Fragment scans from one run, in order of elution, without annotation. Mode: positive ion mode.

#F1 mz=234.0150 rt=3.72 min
'98.974' '378'
'119.065' '369'
'120.957' '340'
'146.057' '524'
'168.043' '340'
'168.970' '495'
'171.044' '495'
'179.992' '766'
'180.045' '466'
'195.921' '466'
'208.995' '369'
'212.911' '388'
'215.059' '999'
'216.029' '485'

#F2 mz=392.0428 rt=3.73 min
'115.053' '233'
'149.027' '358'
'173.840' '206'
'200.054' '201'
'213.098' '999'
'213.126' '217'
'214.030' '190'
'231.109' '228'
'232.042' '293'
'234.090' '239'
'240.016' '190'
'261.151' '326'
'345.217' '277'
'390.255' '282'

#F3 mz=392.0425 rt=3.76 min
'143.999' '153'
'160.072' '234'
'183.008' '167'
'190.823' '175'
'192.127' '145'
'210.071' '188'
'213.101' '999'
'214.100' '197'
'217.097' '148'
'233.107' '145'
'273.016' '156'
'281.082' '180'
'306.282' '148'
'309.113' '161'

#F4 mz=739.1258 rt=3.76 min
'146.056' '66'
'160.078' '110'
'174.058' '66'
'174.093' '88'
'178.848' '76'
'189.105' '101'
'191.117' '296'
'192.119' '68'
'217.096' '665'
'236.110' '83'
'273.259' '71'
'370.176' '999'
'371.179' '269'
'372.185' '74'

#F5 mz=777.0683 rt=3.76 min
'147.161' '92'
'259.164' '87'
'350.872' '120'
'370.181' '106'
'370.388' '102'
'385.125' '114'
'392.155' '98'
'393.144' '83'
'408.131' '999'
'409.132' '350'
'409.171' '224'
'410.140' '85'
'498.174' '81'
'672.934' '98'

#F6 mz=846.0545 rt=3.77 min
'121.069' '129'
'309.831' '135'
'315.999' '119'
'319.095' '145'
'372.832' '226'
'392.159' '999'
'393.159' '547'
'473.167' '122'
'474.167' '141'
'523.338' '135'
'594.434' '132'
'646.036' '154'
'749.900' '138'
'781.015' '148'

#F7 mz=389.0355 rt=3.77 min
'160.002' '406'
'160.967' '406'
'178.019' '650'
'187.039' '414'
'191.117' '772'
'197.056' '471'
'201.111' '398'
'213.098' '999'
'214.042' '447'
'215.071' '463'
'217.098' '593'
'293.025' '463'
'296.850' '398'
'352.178' '406'

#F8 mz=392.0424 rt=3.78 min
'120.107' '394'
'150.150' '324'
'154.135' '333'
'189.097' '429'
'190.109' '368'
'213.098' '999'
'215.112' '429'
'229.066' '491'
'242.737' '473'
'260.059' '429'
'262.858' '403'
'283.014' '500'
'351.111' '386'
'377.129' '316'

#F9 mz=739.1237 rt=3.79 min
'174.089' '484'
'191.113' '422'
'213.096' '628'
'217.099' '433'
'270.984' '391'
'299.999' '474'
'371.181' '546'
'373.228' '494'
'379.118' '391'
'392.143' '999'
'446.890' '433'
'487.789' '463'
'541.153' '463'
'595.701' '577'

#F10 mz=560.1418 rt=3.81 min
'109.970' '764'
'135.094' '980'
'173.971' '862'
'230.982' '862'
'233.073' '862'
'242.882' '705'
'242.925' '745'
'247.141' '881'
'253.071' '764'
'261.132' '999'
'314.882' '921'
'415.077' '686'
'429.840' '666'
'557.284' '745'

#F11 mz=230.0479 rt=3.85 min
'103.061' '52'
'117.955' '98'
'120.046' '81'
'121.951' '115'
'135.075' '121'
'141.000' '124'
'146.061' '144'
'162.050' '98'
'174.054' '999'
'205.082' '107'

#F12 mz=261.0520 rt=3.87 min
'97.991' '999'
'101.953' '391'
'124.043' '380'
'132.083' '369'
'167.177' '467'
'178.091' '478'
'208.928' '478'

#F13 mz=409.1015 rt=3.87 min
'122.113' '504'
'160.079' '445'
'183.909' '475'
'189.103' '554'
'218.104' '465'
'219.121' '435'
'234.122' '772'
'235.107' '495'
'238.858' '564'
'246.127' '999'
'250.894' '514'
'261.145' '445'
'288.130' '425'
'320.875' '435'

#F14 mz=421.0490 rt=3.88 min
'149.024' '316'
'161.081' '300'
'183.011' '425'
'189.106' '999'
'221.022' '258'
'231.103' '108'
'243.066' '300'
'331.207' '350'
'343.146' '200'
'347.109' '316'

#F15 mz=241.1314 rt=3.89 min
'115.055' '386'
'134.039' '999'
'136.074' '250'
'138.989' '280'
'141.071' '265'
'145.071' '333'
'149.026' '333'
'151.062' '257'
'169.063' '325'
'174.991' '91'
'196.054' '288'
'197.057' '538'
'198.002' '295'
'215.088' '114'

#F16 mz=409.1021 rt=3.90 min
'122.097' '330'
'144.102' '330'
'160.997' '338'
'177.115' '323'
'191.120' '529'
'192.127' '389'
'227.072' '999'
'228.969' '330'
'232.855' '397'
'234.123' '654'
'246.117' '367'
'262.940' '323'
'326.141' '455'
'359.239' '338'

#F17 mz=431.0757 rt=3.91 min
'107.967' '413'
'198.131' '453'
'206.999' '519'
'213.100' '373'
'217.110' '426'
'218.047' '653'
'225.082' '506'
'241.087' '626'
'252.932' '506'
'255.114' '466'
'256.098' '586'
'281.082' '506'
'366.151' '999'
'371.239' '373'

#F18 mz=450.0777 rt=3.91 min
'113.136' '127'
'160.088' '999'
'161.086' '140'
'191.116' '127'
'195.957' '133'
'228.960' '159'
'233.081' '764'
'246.135' '149'
'261.075' '187'
'307.150' '149'
'319.864' '171'
'323.906' '152'
'326.961' '149'
'393.308' '143'

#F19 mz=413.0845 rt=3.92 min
'122.092' '132'
'150.028' '322'
'165.055' '999'
'166.063' '184'
'174.100' '160'
'217.137' '165'
'227.071' '399'
'228.108' '154'
'236.120' '149'
'241.083' '135'
'268.093' '248'
'269.088' '286'
'270.084' '253'
'326.136' '509'

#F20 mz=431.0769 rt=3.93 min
'102.067' '861'
'170.100' '913'
'196.130' '792'
'213.092' '792'
'214.112' '861'
'227.904' '896'
'233.110' '620'
'241.090' '913'
'250.954' '827'
'257.102' '586'
'341.206' '620'
'355.863' '999'
'396.770' '913'
'429.279' '672'

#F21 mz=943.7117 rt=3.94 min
'156.947' '539'
'229.098' '745'
'267.913' '634'
'395.482' '698'
'444.147' '650'
'458.114' '682'
'498.827' '761'
'508.416' '714'
'523.793' '539'
'524.659' '603'
'526.900' '539'
'534.989' '555'
'568.946' '539'
'590.872' '999'

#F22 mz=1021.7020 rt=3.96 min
'104.053' '407'
'133.852' '416'
'212.989' '490'
'217.089' '324'
'431.182' '379'
'443.152' '416'
'461.216' '370'
'606.857' '416'
'771.389' '342'
'785.259' '389'
'814.897' '435'
'943.545' '342'
'943.991' '999'
'946.004' '444'

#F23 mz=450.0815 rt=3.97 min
'128.950' '111'
'133.070' '153'
'135.048' '140'
'152.074' '102'
'160.087' '999'
'161.087' '258'
'172.105' '134'
'174.068' '140'
'191.120' '261'
'233.080' '226'
'237.089' '124'
'294.902' '115'
'298.801' '140'
'409.842' '118'

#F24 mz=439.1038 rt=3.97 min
'146.063' '185'
'188.064' '224'
'189.098' '340'
'190.111' '208'
'191.119' '193'
'192.118' '189'
'217.099' '999'
'218.117' '247'
'252.027' '189'
'288.168' '918'
'289.180' '270'
'305.217' '208'
'314.878' '185'
'316.169' '201'

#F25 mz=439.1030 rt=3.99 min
'141.978' '113'
'148.070' '115'
'159.067' '109'
'161.076' '158'
'189.100' '222'
'190.099' '199'
'192.134' '113'
'217.096' '999'
'218.102' '289'
'235.106' '158'
'288.171' '767'
'288.248' '111'
'289.169' '205'
'419.207' '109'

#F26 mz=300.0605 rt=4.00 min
'109.970' '342'
'135.041' '368'
'144.078' '622'
'152.047' '386'
'163.039' '876'
'175.932' '350'
'200.012' '359'
'211.059' '438'
'211.985' '377'
'223.937' '394'
'243.100' '614'
'255.085' '412'
'256.097' '999'
'271.121' '964'

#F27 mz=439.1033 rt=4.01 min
'146.061' '108'
'154.063' '78'
'160.074' '144'
'172.084' '85'
'174.090' '196'
'189.105' '320'
'191.116' '128'
'217.064' '85'
'217.097' '999'
'218.097' '92'
'235.107' '353'
'288.170' '727'
'289.171' '222'
'372.901' '92'

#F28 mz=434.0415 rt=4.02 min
'99.065' '409'
'171.987' '224'
'181.086' '200'
'184.779' '253'
'221.878' '219'
'226.087' '195'
'240.084' '195'
'281.080' '999'
'282.084' '351'
'282.723' '205'
'309.074' '502'
'366.134' '634'
'367.119' '268'
'367.152' '317'

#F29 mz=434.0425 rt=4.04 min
'99.068' '245'
'100.072' '71'
'180.061' '78'
'195.078' '108'
'210.100' '71'
'253.091' '117'
'281.080' '925'
'282.085' '109'
'283.086' '106'
'308.081' '97'
'309.074' '255'
'366.133' '999'
'367.136' '300'
'368.155' '80'

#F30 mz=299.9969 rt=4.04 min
'108.054' '132'
'109.051' '120'
'117.036' '270'
'135.044' '732'
'136.047' '208'
'138.057' '146'
'138.938' '111'
'145.033' '290'
'146.041' '176'
'163.040' '999'
'166.984' '132'
'212.925' '117'
'254.911' '149'
'256.097' '117'

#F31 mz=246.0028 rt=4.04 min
'110.074' '238'
'132.048' '280'
'136.153' '222'
'144.051' '233'
'144.920' '291'
'170.069' '222'
'173.114' '243'
'185.044' '307'
'187.906' '190'
'188.032' '619'
'198.063' '291'
'216.029' '840'
'217.031' '254'
'231.052' '999'

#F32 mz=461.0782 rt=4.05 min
'136.025' '789'
'155.103' '719'
'194.025' '719'
'213.098' '999'
'225.118' '613'
'254.047' '613'
'255.016' '649'
'255.798' '894'
'271.099' '894'
'279.916' '578'
'324.232' '631'
'391.849' '649'
'443.099' '964'
'459.431' '806'

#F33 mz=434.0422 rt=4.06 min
'99.068' '475'
'142.090' '132'
'161.066' '125'
'186.795' '123'
'207.922' '148'
'211.069' '184'
'239.064' '197'
'268.076' '195'
'281.081' '681'
'282.079' '132'
'308.088' '282'
'309.071' '311'
'366.133' '999'
'367.136' '356'

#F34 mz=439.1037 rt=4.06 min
'115.034' '95'
'147.061' '163'
'158.058' '95'
'159.074' '95'
'160.075' '197'
'174.090' '263'
'189.101' '142'
'191.116' '236'
'217.096' '999'
'218.095' '159'
'235.105' '242'
'288.169' '990'
'289.176' '342'
'290.177' '166'

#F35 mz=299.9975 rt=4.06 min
'107.053' '90'
'117.034' '361'
'118.037' '118'
'121.028' '277'
'131.985' '100'
'135.044' '940'
'136.053' '85'
'137.051' '149'
'138.050' '85'
'145.030' '282'
'163.040' '999'
'164.044' '123'
'180.059' '78'
'198.991' '83'

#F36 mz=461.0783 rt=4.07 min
'101.068' '537'
'135.040' '612'
'139.998' '549'
'163.044' '575'
'172.988' '600'
'200.981' '462'
'213.105' '999'
'213.134' '487'
'271.040' '874'
'293.036' '612'
'353.921' '512'
'370.917' '512'
'420.782' '587'
'432.063' '575'

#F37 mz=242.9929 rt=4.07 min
'103.056' '208'
'107.052' '331'
'115.056' '181'
'116.070' '188'
'123.006' '205'
'134.038' '382'
'141.068' '583'
'147.042' '280'
'169.065' '419'
'170.072' '188'
'197.059' '999'
'198.062' '447'
'215.068' '358'
'216.074' '276'

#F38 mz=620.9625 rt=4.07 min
'158.166' '206'
'161.018' '166'
'202.046' '336'
'208.117' '211'
'216.056' '191'
'254.035' '206'
'318.907' '191'
'322.067' '999'
'323.073' '387'
'360.001' '176'
'391.983' '186'
'396.999' '176'
'420.818' '241'
'428.871' '166'

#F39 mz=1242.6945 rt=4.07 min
'202.047' '124'
'321.889' '124'
'322.069' '999'
'323.064' '195'
'324.074' '149'
'533.109' '113'
'538.831' '110'
'800.289' '121'
'820.025' '124'
'829.961' '116'
'899.033' '118'
'906.922' '107'
'961.574' '140'
'986.838' '118'

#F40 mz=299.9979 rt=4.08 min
'105.928' '59'
'107.049' '47'
'117.033' '312'
'119.047' '48'
'121.029' '299'
'124.994' '42'
'135.044' '610'
'136.044' '45'
'145.028' '520'
'149.089' '42'
'163.038' '999'
'163.072' '43'
'164.045' '129'
'165.040' '43'

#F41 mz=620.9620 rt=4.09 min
'144.016' '111'
'202.045' '196'
'203.049' '142'
'222.979' '108'
'267.891' '119'
'292.981' '139'
'322.068' '999'
'323.072' '284'
'327.970' '155'
'375.951' '111'
'394.995' '121'
'425.457' '119'
'443.230' '111'
'582.279' '114'

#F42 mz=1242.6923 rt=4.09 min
'143.008' '100'
'182.145' '89'
'188.876' '147'
'225.118' '96'
'228.761' '133'
'276.877' '93'
'321.957' '105'
'322.067' '999'
'323.072' '205'
'324.074' '89'
'348.346' '93'
'445.000' '89'
'593.930' '93'
'894.885' '103'

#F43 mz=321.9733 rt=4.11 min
'143.007' '577'
'163.027' '455'
'163.044' '555'
'164.042' '666'
'175.999' '999'
'177.091' '533'
'189.040' '433'
'199.022' '488'
'228.872' '488'
'238.025' '422'
'253.008' '444'
'273.000' '433'
'291.155' '533'
'295.183' '400'

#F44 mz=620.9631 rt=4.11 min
'143.008' '244'
'144.015' '75'
'161.023' '77'
'202.046' '157'
'203.066' '93'
'204.054' '83'
'220.056' '85'
'322.068' '999'
'323.075' '214'
'329.073' '83'
'361.945' '87'
'403.114' '103'
'404.930' '87'
'460.016' '81'

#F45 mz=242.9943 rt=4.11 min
'126.960' '519'
'134.032' '423'
'141.070' '557'
'148.052' '577'
'153.001' '461'
'153.077' '442'
'157.990' '903'
'161.986' '490'
'168.063' '423'
'169.065' '509'
'185.055' '442'
'186.066' '500'
'197.065' '749'
'198.064' '999'

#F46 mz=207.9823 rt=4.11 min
'117.033' '413'
'121.026' '603'
'123.932' '362'
'128.945' '362'
'129.067' '413'
'131.028' '551'
'157.988' '474'
'158.999' '422'
'163.039' '740'
'171.985' '353'
'176.000' '999'
'191.004' '413'
'194.006' '439'
'200.981' '706'

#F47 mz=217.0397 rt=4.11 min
'118.033' '475'
'121.025' '456'
'134.944' '427'
'135.044' '630'
'138.912' '320'
'157.985' '456'
'163.043' '495'
'175.962' '398'
'176.005' '999'
'185.047' '320'
'201.964' '301'
'203.998' '475'
'211.991' '378'
'212.029' '456'

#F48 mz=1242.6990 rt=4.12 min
'107.969' '92'
'149.810' '83'
'202.046' '187'
'203.054' '67'
'259.850' '64'
'274.980' '64'
'322.068' '999'
'323.070' '183'
'324.084' '73'
'381.233' '83'
'580.796' '75'
'600.779' '69'
'877.177' '70'
'911.254' '73'

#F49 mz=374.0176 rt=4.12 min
'131.077' '311'
'146.066' '819'
'158.059' '303'
'160.074' '688'
'161.079' '508'
'168.991' '311'
'172.072' '328'
'175.089' '328'
'178.061' '311'
'189.100' '295'
'189.136' '311'
'217.096' '999'
'235.102' '418'
'298.894' '524'

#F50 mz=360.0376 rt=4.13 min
'100.076' '346'
'112.074' '330'
'144.154' '390'
'145.085' '533'
'149.089' '330'
'159.077' '706'
'160.084' '323'
'170.084' '458'
'187.009' '413'
'205.082' '330'
'206.089' '390'
'217.087' '999'
'220.002' '330'
'239.095' '338'

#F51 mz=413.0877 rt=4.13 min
'96.031' '115'
'116.838' '126'
'132.081' '229'
'146.074' '115'
'213.088' '163'
'241.083' '999'
'242.091' '280'
'254.777' '126'
'255.099' '229'
'278.037' '117'
'282.108' '121'
'283.090' '213'
'326.137' '454'
'327.142' '121'

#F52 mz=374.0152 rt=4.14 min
'135.045' '461'
'139.817' '439'
'156.086' '472'
'158.056' '560'
'159.084' '461'
'160.076' '439'
'161.078' '439'
'174.089' '999'
'181.072' '472'
'187.838' '505'
'189.102' '878'
'217.100' '977'
'234.068' '692'
'288.846' '439'

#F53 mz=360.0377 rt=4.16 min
'105.071' '127'
'129.069' '113'
'131.084' '139'
'132.085' '159'
'159.080' '298'
'160.086' '127'
'163.037' '125'
'177.094' '189'
'189.088' '225'
'204.076' '161'
'205.082' '177'
'217.084' '999'
'218.092' '117'
'286.151' '163'

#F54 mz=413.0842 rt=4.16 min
'132.082' '178'
'135.038' '152'
'176.004' '185'
'213.082' '148'
'241.050' '159'
'241.086' '999'
'242.094' '296'
'255.096' '185'
'270.146' '174'
'277.006' '152'
'282.111' '148'
'283.090' '218'
'313.196' '192'
'326.133' '278'

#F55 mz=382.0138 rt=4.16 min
'145.028' '460'
'163.034' '530'
'164.042' '371'
'179.059' '362'
'194.008' '442'
'200.001' '469'
'216.009' '557'
'217.090' '380'
'222.982' '513'
'236.027' '407'
'237.011' '371'
'254.032' '999'
'265.096' '371'
'276.007' '433'

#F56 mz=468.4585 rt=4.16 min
'121.029' '401'
'135.043' '390'
'145.029' '382'
'163.038' '999'
'164.043' '269'
'176.000' '946'
'194.010' '480'
'218.990' '307'
'277.056' '220'
'293.029' '216'
'321.010' '261'
'332.047' '276'
'355.053' '257'
'373.072' '375'

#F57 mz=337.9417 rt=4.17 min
'117.032' '144'
'135.045' '390'
'145.026' '513'
'157.992' '460'
'163.040' '999'
'164.043' '170'
'175.951' '167'
'176.002' '586'
'176.030' '144'
'194.012' '697'
'195.017' '146'
'200.984' '246'
'212.020' '325'
'237.007' '146'

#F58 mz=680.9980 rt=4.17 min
'143.009' '203'
'163.039' '109'
'164.037' '77'
'202.047' '144'
'236.021' '74'
'259.745' '90'
'307.150' '74'
'322.067' '999'
'323.067' '90'
'323.101' '73'
'374.054' '80'
'382.024' '83'
'382.121' '144'
'392.059' '79'

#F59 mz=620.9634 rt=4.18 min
'121.034' '49'
'143.012' '120'
'163.032' '62'
'163.039' '61'
'176.998' '46'
'180.072' '49'
'202.046' '181'
'203.049' '46'
'268.054' '73'
'278.111' '44'
'317.023' '46'
'322.068' '999'
'323.071' '239'
'328.062' '51'

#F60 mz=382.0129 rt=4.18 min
'143.009' '999'
'157.000' '354'
'157.996' '416'
'161.091' '385'
'176.001' '448'
'200.006' '385'
'214.025' '531'
'219.000' '406'
'237.007' '448'
'272.040' '354'
'297.142' '354'
'322.057' '489'
'353.225' '395'
'359.269' '354'

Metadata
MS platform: maXis
Preparation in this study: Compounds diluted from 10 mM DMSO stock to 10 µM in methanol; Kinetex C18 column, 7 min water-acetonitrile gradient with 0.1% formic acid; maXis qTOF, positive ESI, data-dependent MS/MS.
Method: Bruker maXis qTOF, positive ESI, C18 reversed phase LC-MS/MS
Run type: standard
Data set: NIH Natural Products Library
MassIVE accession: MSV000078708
